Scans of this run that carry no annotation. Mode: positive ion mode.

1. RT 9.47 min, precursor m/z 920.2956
212.0885 180
214.1163 255
214.9682 999
215.1172 121
216.9653 919
217.9699 173
220.0866 128
229.1179 130
246.1406 400
248.0795 124
326.1429 122
328.1631 272
328.9910 117
329.1444 167
342.1717 138
343.1596 271
359.0146 126
360.1837 232
425.2057 166
441.2521 183
442.2300 237
459.2537 980

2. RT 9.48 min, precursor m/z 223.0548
104.0186 31
120.0791 45
135.0281 42
151.0261 78
155.0762 39
158.9220 34
163.0855 38
164.9539 32
178.9608 31
180.9778 33
187.9035 32
190.9999 624
191.9983 198
192.9965 93
194.1141 46
198.9554 32
199.0674 36
201.9820 35
207.0316 999
208.0321 248
209.0102 821
210.0057 145

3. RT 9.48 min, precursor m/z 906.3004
201.0939 172
212.0926 127
214.9677 999
216.9646 355
228.1391 251
229.0868 154
229.1099 194
246.1441 401
247.1485 128
300.9852 545
302.9827 286
333.0105 234
335.0055 186
342.1777 193
343.1642 307
360.1898 189
384.0155 115
428.2510 248
439.2195 160
456.2477 332
473.2693 793
487.1176 131

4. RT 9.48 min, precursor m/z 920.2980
131.0503 126
214.1177 248
214.9679 737
216.9664 999
229.0901 212
246.1455 295
248.0800 139
266.9830 155
325.1490 100
326.1333 122
328.1677 101
328.9999 230
342.1832 172
359.0210 180
360.1830 185
361.0277 248
441.2253 108
459.2517 598
460.2629 141
561.0713 111
883.2933 108
920.3048 157

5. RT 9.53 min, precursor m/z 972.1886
214.1177 216
229.0915 223
246.1436 384
247.1414 129
292.8777 400
294.8768 621
296.8749 253
300.1656 114
328.1618 221
329.1429 200
343.1588 217
360.1873 177
378.8946 163
380.8921 119
397.2089 131
425.2063 236
441.2422 175
442.2320 362
443.2361 133
459.2534 999
460.2592 179
956.2091 111

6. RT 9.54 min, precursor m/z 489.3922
163.0744 44
173.0563 47
187.9717 50
212.0839 57
214.9671 130
216.9652 107
260.0749 44
264.8598 51
278.8479 128
280.1242 78
281.8520 72
292.8764 49
294.1055 41
294.8748 280
295.8790 76
296.8763 177
412.1826 70
426.3447 55
427.3328 48
444.3478 999
445.3516 337
446.3435 49

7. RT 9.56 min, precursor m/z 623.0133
269.9341 47
289.9419 86
290.9259 66
291.9390 48
329.9557 68
331.9527 164
333.9492 65
351.9583 94
393.9688 301
413.9750 137
415.9699 197
455.9854 252
457.9839 89
475.9935 212
477.9894 507
478.9907 50
540.0053 999
541.0076 151
558.0167 333
559.0179 48

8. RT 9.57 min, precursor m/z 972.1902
184.0667 153
214.1163 490
229.0924 308
229.1190 254
246.1411 752
292.8812 275
294.8759 805
296.8726 340
300.1647 140
328.1609 386
329.1458 345
343.1625 271
360.1845 191
380.8940 188
412.9193 197
414.2382 253
425.2021 364
441.2511 214
442.2312 344
459.2547 999
460.2643 303
547.2301 143

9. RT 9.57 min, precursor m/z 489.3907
137.0712 34
173.0675 90
185.9852 34
198.0729 55
202.1183 39
209.0217 36
223.1006 41
241.0902 44
278.1489 41
290.1348 43
294.8759 146
296.8846 61
297.8787 49
298.1599 44
369.2790 47
370.1578 40
426.3388 119
427.3502 61
444.3507 999
445.3506 260
446.3327 53
446.3656 46

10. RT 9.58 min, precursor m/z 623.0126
125.9895 53
269.9362 68
289.9429 84
291.9355 56
311.9448 57
329.9580 52
331.9518 130
333.9476 56
351.9602 139
353.9541 73
373.9646 71
393.9692 186
413.9767 148
415.9705 127
416.9620 56
455.9861 201
457.9813 68
475.9935 227
477.9892 414
540.0054 999
541.0080 144
558.0182 365

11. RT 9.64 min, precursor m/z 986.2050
167.0454 94
228.1263 157
229.1199 172
246.1418 347
292.8790 247
294.8801 473
296.8771 195
342.1727 315
343.1598 279
360.1834 140
378.8915 89
380.8923 319
382.9017 89
411.2280 184
439.2144 118
455.2579 113
456.2483 351
473.2726 999
474.2719 220
627.0555 102
692.3581 133
855.1339 89

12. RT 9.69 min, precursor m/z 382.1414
134.0404 34
152.0562 31
182.0480 999
183.0517 55
184.0482 43
194.0480 289
195.0564 49
250.1091 741
251.1138 84
252.1142 35

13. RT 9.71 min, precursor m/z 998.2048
214.1140 121
229.0985 126
229.1145 175
246.1431 724
292.8785 631
294.8753 628
296.8716 207
311.1272 121
326.1415 131
327.9858 127
328.1591 263
329.1439 331
360.1867 124
414.2378 127
425.1972 117
438.9337 174
442.2258 210
459.2540 999
460.2544 236
704.3787 105
981.2115 196
983.1982 100

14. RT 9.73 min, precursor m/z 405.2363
96.9717 74
97.0702 85
122.9998 58
132.0496 77
136.0659 63
137.0436 999
137.0714 67
139.0499 82
171.0118 71
172.0279 101
225.0438 86
227.0757 80
235.8741 60
239.0714 83
241.0530 62
280.1009 83
281.0562 79
291.1544 65
301.7933 81
310.0916 62
321.9860 60
326.1896 61

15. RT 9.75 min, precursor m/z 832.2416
131.0480 117
138.0526 85
186.9544 106
208.9581 999
210.9538 856
214.1214 135
215.0948 112
224.0778 101
232.1237 218
303.0008 238
304.9977 248
328.1579 228
329.1437 297
386.0402 88
388.0296 148
427.2215 87
428.2209 106
445.2361 182
457.1054 193
459.1242 99
815.2441 135
830.2706 106

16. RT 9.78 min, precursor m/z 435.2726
107.0824 81
121.0375 100
136.1174 54
139.0469 999
140.0607 63
140.9666 90
151.1161 60
152.0582 219
210.9636 61
222.1861 61
249.1591 58
297.1031 52
304.1761 52
388.1877 62
389.1882 128
390.1659 52
392.2666 54
399.2545 55
416.2696 58
417.2727 101
418.2624 103
435.2786 609

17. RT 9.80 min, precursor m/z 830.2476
131.0459 274
184.9611 131
208.9584 999
210.9547 949
211.9571 156
214.1176 287
215.0999 96
229.0915 117
232.1302 187
303.0001 230
305.0012 119
311.1372 157
328.1586 102
329.1430 190
346.1702 135
386.0398 100
388.0334 116
445.2388 371
446.2407 86
457.1120 111
813.2356 97
815.2357 134

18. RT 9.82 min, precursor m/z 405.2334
97.0975 55
99.0744 43
107.0826 114
125.0971 69
137.0424 999
141.1245 33
171.0110 38
177.0202 37
201.1654 44
202.9759 41
203.1047 33
215.9610 33
223.0914 38
225.0410 45
225.0997 35
243.1098 33
251.1927 67
265.0652 33
290.8420 33
301.0757 37
317.1190 34
387.2395 238

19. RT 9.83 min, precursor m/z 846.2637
131.0469 122
208.9579 285
210.9541 386
214.1175 137
229.0920 107
229.1147 83
246.1430 267
302.9998 172
304.9985 172
328.1595 197
329.1427 158
343.1600 135
360.1842 145
388.0374 139
441.2440 92
442.2281 191
459.2555 999
460.2578 217
827.2534 147
829.2635 208
830.2587 80
844.2863 146

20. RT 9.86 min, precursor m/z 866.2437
208.9546 87
210.9565 139
365.1419 91
457.1118 104
459.1041 78
507.2469 85
621.1317 91
623.1255 86
639.1407 144
641.1446 147
736.1571 272
737.1671 163
738.1537 200
753.1853 999
754.1901 401
755.1818 941
756.1865 273
788.2192 86
790.2267 95
822.2426 152
824.2432 102
846.2861 132

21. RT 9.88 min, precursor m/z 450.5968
131.0455 107
153.0383 147
186.9526 143
208.9574 999
210.9538 538
224.0795 208
240.0058 133
250.0047 104
258.0377 104
262.9853 105
265.9802 147
285.0751 114
303.0014 133
304.0902 124
306.0458 117
325.0828 108
352.0904 129
362.0464 106
378.0862 249
388.1752 154
405.0708 112
420.1028 150

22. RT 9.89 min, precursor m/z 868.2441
208.9586 37
394.1689 35
507.2548 36
622.1213 30
623.1347 41
639.1293 39
641.1514 36
664.1765 48
707.1901 38
709.1741 37
736.1562 97
737.1650 48
738.1558 75
739.1600 46
753.1815 363
754.1823 144
755.1819 407
756.1856 126
824.2442 36
866.2693 999

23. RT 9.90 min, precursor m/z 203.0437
97.0068 70
102.9296 36
109.0096 65
125.0106 38
126.0045 67
142.0719 38
153.0634 35
154.0795 41
155.9636 43
161.1050 32
164.9585 40
169.9547 51
171.0263 31
182.0127 40
184.0341 123
185.0391 728
186.0478 999
187.0488 219
188.0486 49
203.0470 83

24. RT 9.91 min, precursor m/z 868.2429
210.9581 32
459.1065 44
639.1407 56
641.1409 41
709.1653 34
736.1631 63
737.1611 52
738.1649 45
753.1887 248
754.1854 95
755.1851 262
756.1902 98
866.2686 999

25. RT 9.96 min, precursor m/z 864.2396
131.0481 264
208.9570 196
210.9551 991
211.9583 196
228.1314 239
229.0913 181
246.1434 383
247.1441 165
304.9965 521
342.1748 256
343.1588 295
360.1870 291
388.0336 174
456.2431 200
459.2544 613
473.2716 999
474.2720 708
829.2623 187
843.2800 239
844.2888 380
860.3063 391
861.3052 399

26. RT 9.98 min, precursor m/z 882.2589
653.1666 33
655.1463 36
723.1851 38
750.1854 48
751.1827 36
752.1802 69
767.1994 211
768.2076 95
769.1993 257
770.2073 89
880.2844 999

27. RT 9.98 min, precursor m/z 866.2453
132.0507 110
210.9559 999
211.9612 248
228.1361 174
229.0925 95
246.1413 87
304.9987 136
305.9991 91
342.1740 101
343.1625 117
344.1677 103
345.1680 71
388.0424 74
459.2549 75
473.2742 110
474.1179 88
541.2838 73
753.1765 190
754.1713 84
755.1782 127
756.1802 81
862.3022 87

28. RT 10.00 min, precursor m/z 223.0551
169.0314 35
190.9988 666
192.0015 131
192.9966 100
196.9702 32
207.0297 999
208.0305 265
209.0105 670
210.0116 148
211.0051 52
214.9859 35

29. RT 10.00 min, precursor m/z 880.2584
208.9538 176
210.9546 106
360.1800 87
408.1754 93
471.1289 91
473.1205 102
473.2663 92
495.2540 136
636.1494 105
653.1580 163
654.1671 107
655.1405 123
723.2057 104
749.1752 108
750.1749 285
751.1848 157
752.1761 202
767.2098 999
768.2093 398
769.2011 889
770.1970 126
858.2860 89

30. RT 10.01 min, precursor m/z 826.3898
694.3712 999
695.3720 453
696.3755 114

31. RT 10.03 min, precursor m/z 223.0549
169.0367 33
189.0203 43
190.9993 534
192.0023 150
192.9937 75
207.0302 999
208.0320 186
209.0098 459
210.0080 90
211.0056 36

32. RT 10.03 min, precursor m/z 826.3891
131.0453 43
166.0647 31
208.9597 40
229.0902 32
285.0587 30
395.6547 34
420.9643 41
437.1513 31
496.2917 31
547.5861 31
694.3689 999
695.3723 479
696.3774 64
697.3821 38
710.3715 112
711.3818 46
760.4055 30

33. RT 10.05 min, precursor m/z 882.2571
210.9528 31
382.1685 43
635.1376 31
653.1624 54
655.1583 44
678.1782 45
680.1836 51
723.1915 33
749.2014 35
750.1780 92
751.1826 73
752.1758 64
767.2044 265
768.2045 102
769.1998 276
770.1946 91
771.1997 37
880.2881 999

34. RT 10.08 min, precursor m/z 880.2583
208.9591 319
210.9559 893
214.1126 229
223.0742 256
224.0861 317
228.1339 311
246.1419 339
304.9959 370
318.9781 343
343.1657 275
360.1894 226
459.2507 253
473.2664 301
654.1765 315
725.1926 237
753.1786 283
754.1566 408
767.1849 589
768.2001 649
769.2032 575
771.2009 999
861.2502 253

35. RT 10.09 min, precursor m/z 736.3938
95.0832 45
128.0691 999
129.0736 84
160.1079 66
184.0954 54
209.1169 85
392.2238 44
513.3151 49
541.2985 60
542.3109 56
559.3161 196
560.3093 64
574.3224 47
577.3291 288
578.3326 91
676.3868 66
686.3934 69
687.3765 80
688.3834 64
704.3939 892
705.3910 388
706.4005 88

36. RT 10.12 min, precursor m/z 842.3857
208.9559 45
299.1241 142
300.1249 34
431.1680 62
692.3583 67
693.3505 40
694.3655 44
710.3658 999
711.3663 385
712.3693 113

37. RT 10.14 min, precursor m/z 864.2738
131.0488 272
208.9566 785
209.9597 134
210.9551 999
214.1166 384
228.1281 136
229.1169 156
246.1475 249
247.1471 120
302.9982 446
304.9991 387
326.1352 163
328.1644 220
329.1423 136
343.1632 174
360.1852 153
404.0464 287
406.0481 273
425.2036 226
442.2310 119
459.2534 515
460.2627 136

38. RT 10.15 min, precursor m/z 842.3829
131.0468 36
132.9894 37
194.0818 33
208.9566 74
221.0299 34
246.1403 47
298.1082 41
299.1234 120
326.1059 40
328.1734 36
425.1989 43
455.1093 35
457.1044 50
522.6606 31
597.2975 33
692.3613 66
693.3478 58
708.9620 36
710.3641 999
711.3707 552
712.3716 127
713.3877 33

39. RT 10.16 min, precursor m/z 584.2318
106.0262 176
148.0382 994
185.1291 127
190.0470 131
197.0591 139
197.1334 163
202.0473 999
203.0482 100
203.1424 133
216.0665 94
237.1226 94
239.1407 434
240.1460 95
265.1193 479
266.1232 111
283.1311 200
318.1083 206
325.1357 138
344.1266 100
386.1695 233
404.1813 182
506.2148 142

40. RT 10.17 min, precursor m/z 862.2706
131.0471 326
208.9566 999
209.9612 134
210.9562 931
212.0631 126
212.0897 128
214.1160 198
229.0904 222
229.1152 143
246.1423 347
302.9992 339
304.9984 377
326.1359 180
328.1597 224
329.1458 311
343.1595 171
360.1909 296
404.0483 225
406.0441 271
425.2075 173
442.2252 130
459.2533 459

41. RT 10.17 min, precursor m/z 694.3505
108.0812 223
208.9596 255
272.1149 246
275.2032 340
277.1752 331
288.0621 264
312.9206 237
335.0507 230
351.2153 308
362.9992 282
382.9051 234
392.2677 285
423.1360 317
437.7278 225
437.9648 319
457.0515 317
501.2792 227
622.0306 999
623.0392 285
649.3436 342
676.3512 276
692.3324 372

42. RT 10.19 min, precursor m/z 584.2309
148.0367 972
149.0396 117
185.1284 195
190.0468 181
197.0565 155
197.1272 118
202.0479 999
203.0497 156
203.1405 101
211.1463 96
237.1253 140
239.1402 308
265.1204 703
266.0792 120
266.1236 161
283.1298 337
318.1102 424
325.1447 148
344.1275 159
386.1741 305
404.1834 266
506.2185 121

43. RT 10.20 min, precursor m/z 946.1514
252.0629 35
481.2329 35
507.2584 33
584.2490 32
719.0382 51
742.0969 32
744.0773 39
745.0929 31
747.0807 36
787.0793 42
814.0657 105
815.0829 40
816.0563 110
817.0753 46
818.0627 34
831.0946 191
832.1047 109
833.0960 469
834.0968 180
835.0948 238
836.0954 79
944.1810 999

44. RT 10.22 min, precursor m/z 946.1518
394.1668 120
481.2447 57
507.2745 33
702.0364 51
717.0508 44
719.0396 61
742.0883 42
787.0748 53
814.0851 34
815.0477 34
816.0560 69
818.0630 54
831.0994 130
832.0928 49
832.1209 58
833.0954 300
834.1046 152
835.0963 180
836.0990 78
870.1146 35
902.1616 46
944.1815 999

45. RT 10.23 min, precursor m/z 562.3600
109.0979 149
265.1931 267
293.1879 235
321.1800 143
336.1953 183
338.2125 317
392.2185 508
393.2191 134
394.2349 326
395.2394 247
423.2657 158
471.2164 121
489.2353 287
507.2477 999
508.2534 503
509.2601 181
525.2592 850
526.2686 285
527.2744 456
528.2744 120
543.2660 366
545.2823 203

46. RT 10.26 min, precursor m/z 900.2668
228.1319 97
293.1713 99
326.1277 143
343.1600 102
344.1695 99
459.2487 175
481.5536 95
551.2850 85
586.1588 85
626.1877 105
626.4164 86
631.1236 82
703.2649 82
719.6470 85
768.1910 219
785.2125 378
786.2161 183
787.1961 145
788.2195 153
824.6871 81
856.2098 111
898.2971 999

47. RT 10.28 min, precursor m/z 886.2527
481.2363 45
682.1896 42
710.1537 32
754.1639 57
755.1805 39
756.1720 52
757.1711 33
771.1951 244
772.1990 88
773.2000 251
774.1973 97
884.2839 999

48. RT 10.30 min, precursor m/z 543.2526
154.0475 593
173.1278 222
228.1010 259
237.1633 198
265.1922 665
267.2140 194
293.2027 240
321.1831 195
322.2181 195
336.1967 202
338.2099 681
369.1426 210
392.2184 196
407.2717 359
463.2563 193
473.2421 520
489.2321 278
491.2494 999
492.2549 233
507.2484 528
509.2607 720
510.2655 224

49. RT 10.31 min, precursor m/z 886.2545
640.1193 32
657.1578 57
682.1956 35
684.1812 40
710.3747 32
727.1687 44
729.1603 35
741.4496 31
754.2019 45
756.1662 68
757.1761 44
771.1958 413
772.2039 117
773.1893 354
774.1895 108
840.2350 38
842.2375 33
884.2808 999

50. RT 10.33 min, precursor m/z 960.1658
326.1311 49
365.1411 69
437.1951 48
473.2809 42
495.2445 53
521.2743 40
522.2764 48
715.0555 40
758.0881 52
801.0889 40
806.0863 39
829.1028 68
830.0828 75
831.0798 49
832.0788 64
845.1063 140
846.1112 122
847.1105 314
848.1092 176
849.1102 164
850.1086 85
958.1951 999

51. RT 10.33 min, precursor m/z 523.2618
122.0603 90
123.0441 101
135.1169 89
136.0732 160
140.0688 205
141.0707 116
161.1306 105
313.1131 329
318.1893 81
334.1798 86
346.1797 97
364.1962 139
445.2453 374
455.2357 83
463.2556 217
473.2448 999
474.2417 355
491.2548 689
492.2472 166
493.2574 88
505.2703 227
521.3111 79

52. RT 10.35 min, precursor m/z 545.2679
109.1003 192
123.1129 127
138.0533 279
154.0494 514
173.1333 153
195.1145 151
197.0595 138
265.1920 217
310.2238 189
338.2102 154
351.1406 163
369.1361 130
389.2596 159
403.1655 158
407.2644 355
437.2814 123
473.2404 425
474.2446 385
491.2542 999
492.2564 482
509.2617 562
510.2617 195

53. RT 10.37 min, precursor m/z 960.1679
141.0967 41
252.0552 49
382.1722 86
408.1908 60
569.2437 44
578.3021 40
712.7314 40
758.1013 71
759.0940 49
801.0941 52
830.0873 67
845.1192 238
845.2048 40
846.1071 159
847.1119 354
848.1143 211
849.1083 184
850.1123 85
880.1680 44
916.1770 59
943.2029 44
958.1955 999

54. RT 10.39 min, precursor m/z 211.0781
140.0493 91
167.0609 182
169.0733 999
170.0754 129
185.0695 92
192.0688 53
193.0742 940
194.0748 102

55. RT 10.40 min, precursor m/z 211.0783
112.9632 68
115.0533 50
131.0029 36
133.0845 40
140.1004 34
142.0581 47
155.0801 33
164.1022 33
167.0591 147
168.0617 35
169.0744 999
170.0796 260
173.9948 38
179.1021 38
184.9995 35
185.0721 124
192.0648 116
193.0732 843
193.1150 46
194.0748 148
209.0223 34
209.1634 36

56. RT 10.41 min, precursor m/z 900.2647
382.1602 32
473.2729 32
495.2558 56
549.2587 30
568.2454 32
673.1618 66
696.1954 39
741.2050 72
743.1736 34
767.1979 37
768.1808 78
769.2028 42
770.1866 56
771.1772 38
785.2111 304
786.2093 78
787.2126 276
788.2120 147
854.2743 30
898.2992 999

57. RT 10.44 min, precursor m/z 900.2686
365.1417 55
496.2401 54
549.2549 48
556.1432 47
567.2549 60
652.1882 63
671.1542 53
696.2152 70
707.1423 47
743.1754 65
744.2097 60
767.1946 52
768.1831 62
770.1975 57
771.2106 48
785.2175 219
786.2118 135
787.2035 246
788.2134 196
844.3945 47
881.2816 67
898.3051 999

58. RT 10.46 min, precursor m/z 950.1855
131.0468 736
214.1171 353
229.0896 206
246.1431 733
312.8835 283
314.8831 705
328.0071 489
328.1587 348
329.0134 167
329.1422 272
330.0037 530
343.1598 262
360.1903 193
406.9240 523
408.9247 999
410.9236 419
425.2011 178
441.2448 216
442.2263 307
459.2548 884
491.9598 189
563.0307 258

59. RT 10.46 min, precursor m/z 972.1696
169.0616 97
415.9542 89
477.2665 120
517.2590 123
595.3295 94
599.2736 100
621.1603 138
745.0635 122
813.1021 92
842.1047 135
843.0836 105
844.0944 200
857.1203 309
859.0914 298
860.1096 228
861.0391 89
861.0933 209
862.1215 197
892.1620 181
951.1276 94
954.1812 88
970.1971 999

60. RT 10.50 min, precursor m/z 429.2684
100.1033 50
103.1264 61
107.0830 253
107.1082 45
119.0829 999
135.0786 622
137.0026 112
196.1425 53
228.9925 61
229.1338 48
254.1633 57
266.1402 58
281.1360 48
288.0637 48
311.2939 120
312.2955 56
365.2192 50
365.7226 51
387.1938 107
387.2373 249
388.2459 46
415.2058 45

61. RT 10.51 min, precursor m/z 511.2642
100.0370 265
107.0830 126
109.1001 203
123.1135 190
138.0529 999
141.0709 171
265.1924 176
282.1463 163
293.1879 229
320.1976 330
321.1951 163
338.2102 734
339.2121 180
356.2180 203
394.2359 817
395.2404 217
412.2467 382
413.2491 127
457.2509 156
475.2576 181
476.2595 130
493.2659 203

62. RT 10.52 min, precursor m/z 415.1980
97.0145 70
107.0883 114
119.0846 999
120.0867 129
135.0770 102
137.1195 78
143.0744 59
167.0033 63
169.0671 62
192.0807 62
197.0642 58
209.1294 64
232.8788 61
233.0706 69
256.0978 55
258.9831 65
275.1223 73
284.1243 65
293.9197 69
308.1944 80
355.0010 72
413.1804 71

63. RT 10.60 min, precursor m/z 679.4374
109.0644 406
122.0556 356
152.0807 350
200.1379 333
204.1342 340
261.1488 430
268.1015 333
296.1852 333
307.1320 373
335.2234 746
356.2218 346
379.2569 450
380.1633 330
412.2293 330
437.1893 999
466.7980 443
533.2640 423
643.1450 330
659.3517 333
661.2690 350
677.2926 360
677.4542 356

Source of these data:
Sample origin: Pseudoalteromonas sp. with Aspergillus fumigatus
Mass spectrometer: maXis
Strain: CO348
Extract: ethyl acetate
Medium: M1 agar
Treatment: co-culture with Aspergillus fumigatus
Project: Pseudoalteromonas sp. genome mining.
